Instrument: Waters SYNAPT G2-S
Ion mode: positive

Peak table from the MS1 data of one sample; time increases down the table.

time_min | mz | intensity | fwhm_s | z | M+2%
2.68 | 245.081 | 1.1e3 | 61 | - | -
2.76 | 133.065 | 3.1e3 | 34 | - | -
2.76 | 315.125 | 2.3e3 | 32 | - | -
2.76 | 207.982 | 2.2e3 | 17 | - | -
2.76 | 267.157 | 1.8e3 | 36 | - | -
2.76 | 467.159 | 1.6e3 | 37 | - | -
2.76 | 169.101 | 9.1e2 | 41 | - | -
2.76 | 243.137 | 8.1e2 | 49 | - | -
2.82 | 153.029 | 2.9e3 | 17 | - | -
2.82 | 197.080 | 2.9e3 | 20 | - | -
2.82 | 273.959 | 2.8e3 | 17 | - | -
2.82 | 163.992 | 2.5e3 | 17 | - | -
2.82 | 194.002 | 2.0e3 | 17 | - | -
2.82 | 206.011 | 1.9e3 | 17 | - | -
2.82 | 181.122 | 7.8e2 | 29 | - | -
2.90 | 233.079 | 2.9e3 | 20 | - | -
2.90 | 175.076 | 2.3e3 | 34 | - | -
2.90 | 252.123 | 1.6e3 | 24 | - | -
2.96 | 307.115 | 2.9e3 | 17 | - | -
2.96 | 111.081 | 2.4e3 | 24 | - | -
2.96 | 421.109 | 2.0e3 | 62 | - | -
2.96 | 357.152 | 1.8e3 | 12 | - | -
2.96 | 281.136 | 1.5e3 | 15 | - | -
2.96 | 262.106 | 1.3e3 | 37 | - | -
2.96 | 187.113 | 9.2e2 | 49 | - | -
3.02 | 293.136 | 2.6e3 | 25 | - | -
3.02 | 253.143 | 2.4e3 | 32 | - | -
3.02 | 217.123 | 2.3e3 | 15 | - | -
3.02 | 234.082 | 1.8e3 | 34 | - | -
3.02 | 275.129 | 1.8e3 | 15 | - | -
3.02 | 307.152 | 1.6e3 | 17 | - | -
3.02 | 339.178 | 1.4e3 | 24 | - | -
3.02 | 187.126 | 1.0e3 | 57 | - | -
3.02 | 203.180 | 1.0e3 | 54 | - | -
3.02 | 441.138 | 8.3e2 | 25 | - | -
3.02 | 296.156 | 5.8e2 | 32 | - | -
3.10 | 323.147 | 3.0e3 | 17 | - | -
3.10 | 395.132 | 2.9e3 | 12 | - | -
3.10 | 407.131 | 2.4e3 | 40 | - | -
3.10 | 201.126 | 2.3e3 | 42 | - | -
3.10 | 229.120 | 2.2e3 | 49 | - | -
3.10 | 123.081 | 2.1e3 | 24 | - | -
3.10 | 297.167 | 1.9e3 | 20 | - | -
3.10 | 287.126 | 1.9e3 | 25 | - | -
3.10 | 203.143 | 1.6e3 | 20 | - | -
3.10 | 157.102 | 1.2e3 | 57 | - | -
3.10 | 208.100 | 9.6e2 | 37 | - | -
3.10 | 185.132 | 6.0e2 | 37 | - | -
3.16 | 195.101 | 1.8e3 | 33 | - | -
3.16 | 283.115 | 1.0e3 | 25 | - | -
3.16 | 357.189 | 6.6e2 | 29 | - | -
3.24 | 517.094 | 2.9e3 | 44 | - | -
3.24 | 107.050 | 2.6e3 | 17 | - | -
3.24 | 326.196 | 2.6e3 | 25 | - | -
3.24 | 501.172 | 2.0e3 | 13 | - | -
3.24 | 431.187 | 1.0e3 | 45 | - | -
3.30 | 287.146 | 3.1e3 | 20 | - | -
3.30 | 275.090 | 2.1e3 | 32 | - | -
3.30 | 165.071 | 2.1e3 | 29 | - | -
3.30 | 155.086 | 8.9e2 | 28 | - | -
3.30 | 543.150 | 6.5e2 | 25 | - | -
3.38 | 233.154 | 2.3e3 | 20 | - | -
3.38 | 140.069 | 2.1e3 | 74 | - | -
3.38 | 279.120 | 1.7e3 | 32 | - | -
3.38 | 215.143 | 1.4e3 | 37 | - | -
3.38 | 261.148 | 8.7e2 | 41 | - | -
3.38 | 293.172 | 7.4e2 | 50 | - | -
3.44 | 429.186 | 2.4e3 | 20 | - | -
3.44 | 295.188 | 2.1e3 | 57 | - | -
3.44 | 371.166 | 2.0e3 | 25 | - | -
3.44 | 288.126 | 2.0e3 | 15 | - | -
3.44 | 275.125 | 6.8e2 | 15 | - | -
3.44 | 122.028 | 6.7e2 | 40 | - | -
3.50 | 305.135 | 2.9e3 | 20 | - | -
3.50 | 447.197 | 1.7e3 | 33 | - | -
3.50 | 231.100 | 1.4e3 | 97 | - | -
3.50 | 206.003 | 1.2e3 | 24 | - | -
3.50 | 395.202 | 4.4e2 | 28 | - | -
3.58 | 225.044 | 2.6e3 | 20 | - | -
3.58 | 309.168 | 1.7e3 | 20 | - | -
3.58 | 219.064 | 6.9e2 | 24 | - | -
3.58 | 427.230 | 6.7e2 | 28 | - | -
3.64 | 271.152 | 2.9e3 | 42 | - | -
3.64 | 461.105 | 1.7e3 | 28 | - | -
3.64 | 125.097 | 6.9e2 | 20 | - | -
3.64 | 265.143 | 5.5e2 | 21 | - | -
3.64 | 217.088 | 4.6e2 | 25 | - | -
3.72 | 165.055 | 2.7e3 | 25 | - | -
3.72 | 211.132 | 2.5e3 | 17 | - | -
3.72 | 146.061 | 2.4e3 | 17 | - | -
3.72 | 499.114 | 1.3e3 | 13 | - | -
3.72 | 152.986 | 8.1e2 | 49 | - | -
3.77 | 223.096 | 2.6e3 | 17 | - | -
3.77 | 217.032 | 2.3e3 | 28 | - | -
3.77 | 273.112 | 1.8e3 | 20 | - | -
3.77 | 455.189 | 1.3e3 | 123 | - | -
3.77 | 237.111 | 1.2e3 | 50 | - | -
3.77 | 109.065 | 5.5e2 | 33 | - | -
3.85 | 305.186 | 2.7e3 | 15 | - | -
3.85 | 173.133 | 1.8e3 | 20 | - | -
